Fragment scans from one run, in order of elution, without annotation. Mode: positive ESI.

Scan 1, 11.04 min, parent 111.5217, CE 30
107.012 | 60; 106.015 | 99; 98.007 | 582; 97.010 | 926; 96.008 | 21; 90.001 | 21; 89.002 | 662; 88.004 | 1000;
79.997 | 29; 78.999 | 41; 70.029 | 37; 69.070 | 21

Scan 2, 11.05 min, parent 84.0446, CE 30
84.045 | 1000; 56.050 | 272; 53.003 | 42

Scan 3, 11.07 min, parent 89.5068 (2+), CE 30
154.990 | 79; 131.974 | 530; 115.964 | 102; 113.963 | 779; 108.958 | 93; 98.512 | 237; 96.009 | 143; 91.054 | 130;
87.004 | 778; 86.506 | 89; 72.938 | 178; 72.081 | 1000; 72.045 | 467; 61.029 | 453

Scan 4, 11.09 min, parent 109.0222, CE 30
96.009 | 195; 87.004 | 1000; 86.007 | 85; 77.999 | 89; 72.938 | 21

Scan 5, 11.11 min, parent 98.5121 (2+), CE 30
100.076 | 60; 100.039 | 34; 87.004 | 45; 81.070 | 1000; 79.055 | 238; 71.050 | 46; 70.066 | 101; 67.812 | 86;
57.034 | 38; 55.055 | 125; 53.039 | 50

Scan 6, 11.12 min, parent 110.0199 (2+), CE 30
133.974 | 45; 131.974 | 147; 116.972 | 27; 115.964 | 76; 113.964 | 251; 99.512 | 65; 98.512 | 161; 97.010 | 332;
96.009 | 175; 88.004 | 316; 87.506 | 50; 87.004 | 1000; 86.506 | 38; 77.999 | 85

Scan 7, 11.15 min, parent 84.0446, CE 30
84.045 | 1000; 67.055 | 10; 56.050 | 269; 53.003 | 46

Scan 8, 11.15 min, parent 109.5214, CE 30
97.010 | 66; 96.009 | 139; 88.004 | 92; 87.004 | 1000; 86.007 | 47; 77.999 | 78

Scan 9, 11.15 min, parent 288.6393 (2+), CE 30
355.191 | 320; 337.181 | 251; 330.039 | 182; 312.028 | 351; 288.640 | 935; 256.002 | 500; 240.098 | 1000; 184.073 | 322;
123.117 | 361; 104.107 | 228; 95.086 | 192; 86.097 | 243; 83.086 | 210; 69.070 | 218

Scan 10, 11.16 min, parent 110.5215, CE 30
106.015 | 95; 98.007 | 31; 97.010 | 854; 96.009 | 161; 89.002 | 38; 88.004 | 963; 87.004 | 1000; 78.999 | 54;
77.999 | 95; 69.070 | 20

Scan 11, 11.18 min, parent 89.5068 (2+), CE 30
154.990 | 41; 131.974 | 295; 113.964 | 452; 108.958 | 73; 98.512 | 133; 97.010 | 39; 96.010 | 131; 91.054 | 112;
87.004 | 676; 72.938 | 95; 72.081 | 1000; 72.045 | 400; 70.066 | 40; 61.029 | 397

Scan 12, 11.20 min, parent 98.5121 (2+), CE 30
100.076 | 84; 87.004 | 58; 82.029 | 21; 81.070 | 1000; 79.055 | 275; 71.050 | 79; 70.066 | 161; 69.325 | 26;
57.034 | 57; 55.055 | 132; 53.039 | 49

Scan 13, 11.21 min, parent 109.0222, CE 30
96.009 | 154; 87.004 | 1000; 86.007 | 100; 77.999 | 89; 67.055 | 21

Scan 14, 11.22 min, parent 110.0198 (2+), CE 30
133.974 | 62; 131.974 | 130; 115.964 | 124; 113.964 | 230; 106.015 | 43; 99.512 | 102; 98.512 | 151; 97.010 | 463;
96.009 | 180; 88.004 | 464; 87.506 | 58; 87.004 | 1000; 86.506 | 53; 77.999 | 83

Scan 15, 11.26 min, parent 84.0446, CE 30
84.045 | 1000; 56.050 | 250; 53.003 | 68

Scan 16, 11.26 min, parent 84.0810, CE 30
84.081 | 192; 56.050 | 1000; 53.998 | 64; 53.003 | 99

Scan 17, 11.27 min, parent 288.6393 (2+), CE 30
355.191 | 291; 337.181 | 246; 330.038 | 166; 312.028 | 361; 288.640 | 1000; 256.002 | 495; 240.098 | 915; 184.073 | 291;
156.518 | 162; 104.107 | 220; 95.086 | 214; 86.097 | 252; 83.086 | 182; 69.070 | 189

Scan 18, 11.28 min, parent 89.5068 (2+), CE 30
154.989 | 83; 131.974 | 325; 113.964 | 601; 108.958 | 93; 98.512 | 121; 96.009 | 108; 87.004 | 618; 74.998 | 89;
72.937 | 110; 72.081 | 1000; 72.045 | 302; 70.065 | 87; 69.479 | 93; 61.029 | 367

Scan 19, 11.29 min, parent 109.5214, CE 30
97.010 | 82; 96.009 | 181; 88.004 | 99; 87.004 | 1000; 86.007 | 45; 77.999 | 89

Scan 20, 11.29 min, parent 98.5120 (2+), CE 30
116.995 | 36; 100.076 | 42; 87.004 | 38; 81.070 | 1000; 79.055 | 213; 71.049 | 63; 70.066 | 125; 69.540 | 21;
57.936 | 20; 57.034 | 44; 55.055 | 136; 55.018 | 22; 53.039 | 41

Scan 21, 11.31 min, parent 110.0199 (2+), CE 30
133.974 | 50; 131.974 | 135; 116.972 | 37; 115.964 | 92; 113.964 | 235; 106.015 | 29; 99.512 | 101; 98.512 | 187;
97.010 | 378; 96.009 | 164; 88.004 | 378; 87.506 | 45; 87.004 | 1000; 77.999 | 73

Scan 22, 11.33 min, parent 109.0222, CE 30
96.009 | 151; 87.004 | 1000; 86.007 | 84; 77.999 | 83

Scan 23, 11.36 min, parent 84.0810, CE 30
84.081 | 71; 56.050 | 1000; 53.998 | 46; 53.003 | 187

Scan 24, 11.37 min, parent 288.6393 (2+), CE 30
355.191 | 283; 337.180 | 259; 330.038 | 168; 312.028 | 357; 288.639 | 1000; 279.634 | 164; 256.002 | 515; 240.098 | 872;
184.072 | 293; 104.107 | 204; 95.086 | 176; 86.097 | 258; 81.070 | 189; 69.070 | 223

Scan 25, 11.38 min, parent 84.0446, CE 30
84.045 | 1000; 75.995 | 7; 56.050 | 254; 53.003 | 42

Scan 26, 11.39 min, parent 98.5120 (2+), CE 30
100.076 | 81; 96.845 | 33; 96.839 | 57; 87.004 | 60; 83.013 | 27; 81.070 | 1000; 79.055 | 255; 71.049 | 56;
70.065 | 146; 67.747 | 104; 67.742 | 87; 57.034 | 32; 55.055 | 125; 53.039 | 61

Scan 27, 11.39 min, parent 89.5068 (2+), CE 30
154.990 | 39; 131.974 | 402; 113.964 | 670; 108.958 | 128; 98.512 | 123; 96.010 | 143; 91.054 | 45; 87.004 | 551;
72.937 | 157; 72.081 | 1000; 72.045 | 380; 70.065 | 53; 69.351 | 53; 61.029 | 244

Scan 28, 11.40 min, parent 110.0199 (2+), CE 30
133.974 | 31; 131.974 | 122; 115.964 | 61; 113.964 | 228; 99.512 | 47; 98.512 | 160; 97.010 | 208; 96.009 | 176;
89.507 | 25; 88.004 | 215; 87.506 | 55; 87.004 | 1000; 86.506 | 21; 77.999 | 91

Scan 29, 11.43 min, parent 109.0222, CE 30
96.009 | 198; 87.004 | 1000; 86.007 | 101; 77.999 | 91

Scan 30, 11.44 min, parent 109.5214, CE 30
97.010 | 66; 96.009 | 167; 88.004 | 54; 87.004 | 1000; 86.007 | 37; 77.999 | 69

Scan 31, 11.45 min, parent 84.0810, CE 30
84.081 | 265; 66.084 | 36; 56.050 | 1000; 53.003 | 209

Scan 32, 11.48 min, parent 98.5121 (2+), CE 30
100.076 | 48; 96.839 | 67; 83.013 | 42; 81.070 | 1000; 79.055 | 240; 71.050 | 22; 70.066 | 130; 67.745 | 167;
57.034 | 49; 55.055 | 138

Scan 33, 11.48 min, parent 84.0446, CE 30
84.045 | 1000; 67.055 | 8; 56.050 | 272; 53.998 | 8; 53.003 | 52

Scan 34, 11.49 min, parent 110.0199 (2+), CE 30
133.974 | 31; 131.974 | 136; 115.964 | 53; 113.964 | 241; 106.015 | 21; 99.512 | 46; 98.512 | 150; 97.010 | 200;
96.009 | 175; 88.004 | 214; 87.505 | 45; 87.004 | 1000; 86.506 | 23; 77.999 | 96

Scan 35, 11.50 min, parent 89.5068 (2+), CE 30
131.974 | 269; 113.964 | 491; 98.512 | 135; 96.839 | 118; 96.009 | 103; 91.054 | 93; 87.004 | 544; 72.937 | 94;
72.081 | 1000; 72.045 | 408; 70.066 | 45; 67.710 | 114; 67.706 | 211; 61.029 | 287

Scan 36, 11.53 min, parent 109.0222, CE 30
96.009 | 158; 87.004 | 1000; 86.007 | 106; 77.999 | 78

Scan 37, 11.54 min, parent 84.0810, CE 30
84.081 | 195; 56.050 | 1000; 53.003 | 148

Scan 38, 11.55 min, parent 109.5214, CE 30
97.010 | 34; 96.009 | 180; 88.004 | 49; 87.004 | 1000; 86.007 | 47; 77.999 | 87

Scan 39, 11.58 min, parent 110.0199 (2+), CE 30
133.974 | 29; 131.974 | 144; 115.964 | 40; 113.964 | 254; 99.512 | 34; 98.512 | 171; 97.010 | 150; 96.009 | 174;
89.507 | 25; 88.004 | 161; 87.506 | 54; 87.004 | 1000; 77.999 | 95; 66.491 | 24

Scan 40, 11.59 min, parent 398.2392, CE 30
398.348 | 6; 398.240 | 1000; 398.129 | 6

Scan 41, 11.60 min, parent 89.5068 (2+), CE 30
154.990 | 63; 131.974 | 473; 113.964 | 938; 108.958 | 120; 98.512 | 59; 96.842 | 131; 96.009 | 135; 87.004 | 1000;
72.937 | 156; 72.081 | 671; 72.045 | 242; 67.948 | 104; 67.944 | 193; 61.029 | 224

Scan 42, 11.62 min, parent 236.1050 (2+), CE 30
378.109 | 130; 365.133 | 53; 364.130 | 324; 245.110 | 99; 236.105 | 215; 234.104 | 48; 233.603 | 209; 225.599 | 27;
225.099 | 224; 224.597 | 1000; 224.099 | 107; 216.093 | 41; 215.592 | 152; 57.071 | 365

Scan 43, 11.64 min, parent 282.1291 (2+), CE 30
330.038 | 787; 312.028 | 395; 261.616 | 244; 259.893 | 480; 256.002 | 1000; 231.898 | 376; 136.083 | 508; 135.080 | 352;
95.086 | 404; 85.101 | 243; 83.086 | 229; 81.070 | 241; 71.086 | 519; 57.070 | 615

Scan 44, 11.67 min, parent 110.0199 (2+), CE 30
131.974 | 114; 115.964 | 26; 113.964 | 244; 99.512 | 25; 98.512 | 174; 97.010 | 98; 96.009 | 173; 89.507 | 22;
88.004 | 115; 87.506 | 50; 87.004 | 1000; 77.999 | 78

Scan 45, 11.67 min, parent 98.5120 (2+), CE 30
100.076 | 66; 83.013 | 20; 81.070 | 1000; 79.055 | 235; 71.050 | 53; 70.066 | 110; 69.500 | 62; 57.070 | 24;
57.034 | 60; 55.055 | 153; 53.039 | 36

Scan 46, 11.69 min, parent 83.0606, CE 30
83.060 | 388; 68.011 | 732; 56.050 | 1000; 55.055 | 107; 53.003 | 209

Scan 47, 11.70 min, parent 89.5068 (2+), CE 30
154.989 | 70; 131.974 | 499; 113.964 | 631; 108.958 | 48; 98.512 | 163; 96.010 | 54; 91.054 | 119; 87.004 | 690;
72.937 | 136; 72.081 | 1000; 72.045 | 460; 69.188 | 78; 69.184 | 53; 61.029 | 351

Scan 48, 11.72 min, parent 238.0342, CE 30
238.034 | 1000; 168.996 | 58; 167.993 | 894

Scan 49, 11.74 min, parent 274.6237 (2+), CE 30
330.038 | 142; 327.160 | 402; 312.028 | 286; 309.150 | 229; 307.134 | 141; 274.624 | 864; 256.002 | 425; 240.098 | 1000;
184.072 | 240; 104.107 | 189; 95.086 | 143; 86.097 | 255; 81.070 | 144; 69.070 | 198

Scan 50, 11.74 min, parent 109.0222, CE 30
96.009 | 169; 87.004 | 1000; 86.007 | 93; 77.999 | 84

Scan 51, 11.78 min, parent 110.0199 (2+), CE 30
131.974 | 131; 115.964 | 37; 113.964 | 235; 99.512 | 28; 98.512 | 151; 97.010 | 112; 96.009 | 163; 88.004 | 136;
87.506 | 48; 87.004 | 1000; 77.999 | 86

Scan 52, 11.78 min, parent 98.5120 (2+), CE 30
100.075 | 58; 81.070 | 1000; 79.055 | 234; 71.049 | 59; 70.066 | 116; 69.500 | 40; 57.034 | 70; 55.055 | 99;
53.039 | 72

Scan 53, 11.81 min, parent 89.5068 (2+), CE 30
154.990 | 48; 131.974 | 358; 113.963 | 583; 108.958 | 50; 98.512 | 55; 96.842 | 161; 96.010 | 97; 87.004 | 600;
72.938 | 118; 72.081 | 1000; 72.045 | 344; 67.620 | 193; 67.616 | 195; 61.029 | 268

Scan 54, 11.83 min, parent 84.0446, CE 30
84.045 | 1000; 67.055 | 10; 56.050 | 256; 53.003 | 40

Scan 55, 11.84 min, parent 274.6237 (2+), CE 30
330.039 | 187; 327.160 | 341; 312.028 | 355; 309.150 | 260; 274.624 | 1000; 265.619 | 167; 256.002 | 591; 252.955 | 164;
240.098 | 878; 184.073 | 266; 104.107 | 207; 86.097 | 234; 81.070 | 175; 69.070 | 213

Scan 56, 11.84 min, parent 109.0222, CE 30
96.009 | 153; 87.004 | 1000; 86.007 | 96; 77.999 | 94

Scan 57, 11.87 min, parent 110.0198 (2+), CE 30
131.974 | 129; 115.964 | 30; 113.964 | 237; 99.512 | 23; 98.512 | 167; 97.010 | 97; 96.009 | 172; 89.507 | 26;
88.004 | 87; 87.505 | 33; 87.004 | 1000; 86.506 | 22; 77.999 | 85

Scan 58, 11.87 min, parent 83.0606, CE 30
83.061 | 810; 56.050 | 1000; 53.003 | 108

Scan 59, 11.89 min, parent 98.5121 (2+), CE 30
100.076 | 55; 81.070 | 1000; 79.055 | 217; 71.050 | 61; 70.066 | 105; 69.431 | 21; 57.034 | 55; 55.055 | 143;
53.039 | 23

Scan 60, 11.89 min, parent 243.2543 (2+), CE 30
318.318 | 135; 317.315 | 715; 299.304 | 140; 257.266 | 163; 256.262 | 1000; 243.254 | 200; 234.250 | 70; 230.247 | 317;
212.236 | 46; 88.076 | 280; 85.101 | 198; 71.086 | 455; 62.061 | 199; 57.070 | 778

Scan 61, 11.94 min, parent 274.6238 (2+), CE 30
330.039 | 202; 327.160 | 293; 312.027 | 475; 274.624 | 1000; 265.619 | 383; 256.002 | 506; 240.098 | 711; 184.072 | 236;
165.523 | 202; 104.107 | 207; 86.097 | 262; 83.086 | 224; 81.070 | 214; 69.070 | 230

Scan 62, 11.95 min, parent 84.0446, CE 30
84.045 | 1000; 56.050 | 226; 53.003 | 45

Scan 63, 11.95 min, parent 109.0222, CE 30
96.009 | 145; 87.004 | 1000; 86.007 | 76; 77.999 | 73

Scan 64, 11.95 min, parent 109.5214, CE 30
96.009 | 167; 87.004 | 1000; 86.007 | 34; 77.999 | 82

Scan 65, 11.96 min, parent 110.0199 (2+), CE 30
154.989 | 21; 131.974 | 127; 115.964 | 26; 113.964 | 226; 99.512 | 21; 98.512 | 171; 97.010 | 98; 96.839 | 24;
96.009 | 175; 88.004 | 116; 87.506 | 51; 87.004 | 1000; 86.506 | 36; 77.999 | 82

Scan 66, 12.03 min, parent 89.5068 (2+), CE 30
154.990 | 48; 131.974 | 292; 113.964 | 502; 108.958 | 53; 98.512 | 51; 96.009 | 126; 91.054 | 49; 87.004 | 556;
72.937 | 107; 72.081 | 1000; 72.045 | 407; 69.140 | 45; 69.137 | 57; 61.029 | 258

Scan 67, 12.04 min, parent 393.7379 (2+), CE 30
479.330 | 284; 478.327 | 1000; 476.311 | 127; 419.254 | 94; 350.176 | 139; 347.186 | 85; 329.175 | 104; 328.163 | 147;
327.160 | 667; 309.150 | 356; 307.133 | 222; 163.015 | 124; 124.999 | 103; 86.097 | 448

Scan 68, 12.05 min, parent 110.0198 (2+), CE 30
154.989 | 22; 131.974 | 134; 113.963 | 250; 98.512 | 164; 97.010 | 35; 96.009 | 161; 89.507 | 27; 88.004 | 43;
87.506 | 46; 87.004 | 1000; 77.999 | 95

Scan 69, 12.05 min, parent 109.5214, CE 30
96.009 | 164; 87.004 | 1000; 86.007 | 50; 77.999 | 79

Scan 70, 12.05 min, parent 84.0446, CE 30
84.045 | 1000; 67.054 | 16; 56.050 | 253; 53.003 | 64

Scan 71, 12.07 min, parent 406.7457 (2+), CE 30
505.346 | 173; 504.342 | 650; 478.327 | 1000; 476.311 | 678; 378.207 | 159; 355.191 | 569; 337.181 | 662; 335.164 | 600;
327.160 | 425; 309.149 | 268; 184.072 | 347; 163.015 | 274; 125.000 | 235; 86.097 | 923

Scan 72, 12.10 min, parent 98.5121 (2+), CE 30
177.770 | 59; 176.328 | 56; 161.514 | 50; 96.841 | 84; 82.367 | 56; 81.070 | 1000; 79.054 | 274; 70.065 | 128;
69.463 | 65; 69.460 | 119; 61.422 | 51; 55.055 | 95; 55.018 | 61; 53.039 | 57

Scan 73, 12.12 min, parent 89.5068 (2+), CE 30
154.990 | 53; 131.974 | 370; 113.963 | 1000; 108.958 | 82; 98.512 | 75; 96.842 | 128; 96.009 | 259; 87.004 | 969;
72.937 | 213; 72.081 | 521; 72.045 | 194; 69.136 | 163; 61.029 | 43; 55.935 | 40

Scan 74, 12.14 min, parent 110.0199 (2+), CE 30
131.974 | 137; 113.964 | 256; 98.512 | 172; 97.010 | 61; 96.009 | 170; 89.507 | 31; 88.004 | 62; 87.506 | 64;
87.004 | 1000; 77.999 | 87; 67.702 | 26

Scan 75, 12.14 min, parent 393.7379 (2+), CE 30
479.330 | 267; 478.327 | 1000; 476.312 | 103; 350.176 | 119; 347.187 | 91; 329.175 | 113; 328.164 | 125; 327.160 | 712;
309.150 | 347; 307.134 | 225; 163.015 | 115; 124.999 | 104; 86.097 | 430; 57.071 | 99

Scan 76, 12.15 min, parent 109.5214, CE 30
96.009 | 155; 87.004 | 1000; 86.007 | 48; 77.999 | 94

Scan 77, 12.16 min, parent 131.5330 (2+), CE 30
225.782 | 46; 188.913 | 53; 155.027 | 48; 133.075 | 838; 109.347 | 48; 99.512 | 103; 97.009 | 161; 96.843 | 455;
90.055 | 195; 88.004 | 181; 86.097 | 1000; 86.060 | 47; 85.048 | 96; 84.044 | 59

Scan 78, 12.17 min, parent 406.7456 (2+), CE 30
504.342 | 606; 479.330 | 154; 478.327 | 1000; 477.315 | 147; 476.311 | 505; 355.191 | 578; 337.181 | 621; 335.164 | 566;
327.160 | 392; 309.150 | 245; 184.073 | 409; 163.015 | 212; 124.999 | 207; 86.097 | 910

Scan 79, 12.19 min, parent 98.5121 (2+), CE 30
172.197 | 202; 114.725 | 174; 112.729 | 219; 93.329 | 185; 91.965 | 189; 81.070 | 1000; 77.972 | 215; 70.065 | 172;
69.462 | 339; 69.459 | 244; 58.215 | 169; 53.326 | 185

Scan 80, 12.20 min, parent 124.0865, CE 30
124.087 | 1000; 83.061 | 52

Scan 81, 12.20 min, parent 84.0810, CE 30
84.081 | 610; 65.034 | 62; 56.050 | 1000; 53.003 | 155

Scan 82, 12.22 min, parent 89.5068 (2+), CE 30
131.974 | 541; 113.963 | 896; 100.059 | 119; 97.768 | 118; 96.842 | 242; 87.506 | 128; 87.004 | 1000; 77.999 | 170;
72.937 | 207; 72.081 | 983; 72.045 | 476; 69.135 | 575; 61.029 | 122; 54.727 | 143

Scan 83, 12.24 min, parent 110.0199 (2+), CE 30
154.990 | 26; 131.974 | 131; 113.964 | 238; 99.512 | 21; 98.512 | 196; 97.010 | 55; 96.009 | 156; 89.507 | 20;
88.004 | 58; 87.506 | 43; 87.004 | 1000; 77.999 | 73; 67.704 | 21

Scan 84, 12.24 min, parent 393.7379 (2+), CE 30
479.331 | 287; 478.327 | 1000; 476.311 | 141; 350.176 | 162; 347.187 | 88; 329.175 | 124; 328.163 | 142; 327.160 | 674;
309.150 | 449; 307.134 | 221; 184.072 | 102; 163.015 | 118; 125.000 | 100; 86.097 | 510

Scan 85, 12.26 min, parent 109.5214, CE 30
96.009 | 165; 87.004 | 1000; 86.007 | 37; 77.999 | 90

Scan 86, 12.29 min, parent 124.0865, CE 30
124.087 | 1000; 83.061 | 39

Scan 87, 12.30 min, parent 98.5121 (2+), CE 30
100.076 | 335; 96.842 | 361; 81.070 | 1000; 79.054 | 333; 71.275 | 232; 70.443 | 186; 70.065 | 235; 69.430 | 879;
69.118 | 227; 68.776 | 196; 59.278 | 218; 55.055 | 249; 53.039 | 239; 50.082 | 201

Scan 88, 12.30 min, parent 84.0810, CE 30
84.081 | 529; 66.945 | 43; 56.050 | 1000; 53.003 | 100

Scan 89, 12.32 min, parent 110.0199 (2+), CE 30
154.990 | 24; 131.974 | 132; 113.964 | 252; 110.020 | 23; 99.512 | 21; 98.512 | 195; 97.010 | 53; 96.009 | 147;
89.507 | 36; 88.004 | 41; 87.506 | 55; 87.004 | 1000; 77.999 | 89

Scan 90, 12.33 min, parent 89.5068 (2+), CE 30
165.155 | 56; 150.470 | 52; 146.412 | 58; 131.974 | 83; 113.964 | 377; 96.841 | 545; 87.004 | 342; 72.937 | 56;
72.081 | 1000; 72.045 | 322; 67.429 | 51; 66.998 | 49; 60.045 | 55

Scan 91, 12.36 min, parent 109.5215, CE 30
96.009 | 155; 87.004 | 1000; 86.007 | 46; 77.999 | 89

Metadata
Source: Homo sapiens
Run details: treatment: nicotinamide 10 mM for 6 h, then pyruvate deprivation; material: colorectal cancer cells; method: positive mode, HSS T3 reversed phase; strain: RKO; time: 72 h pyruvate deprivation; sample source: cell
Dataset: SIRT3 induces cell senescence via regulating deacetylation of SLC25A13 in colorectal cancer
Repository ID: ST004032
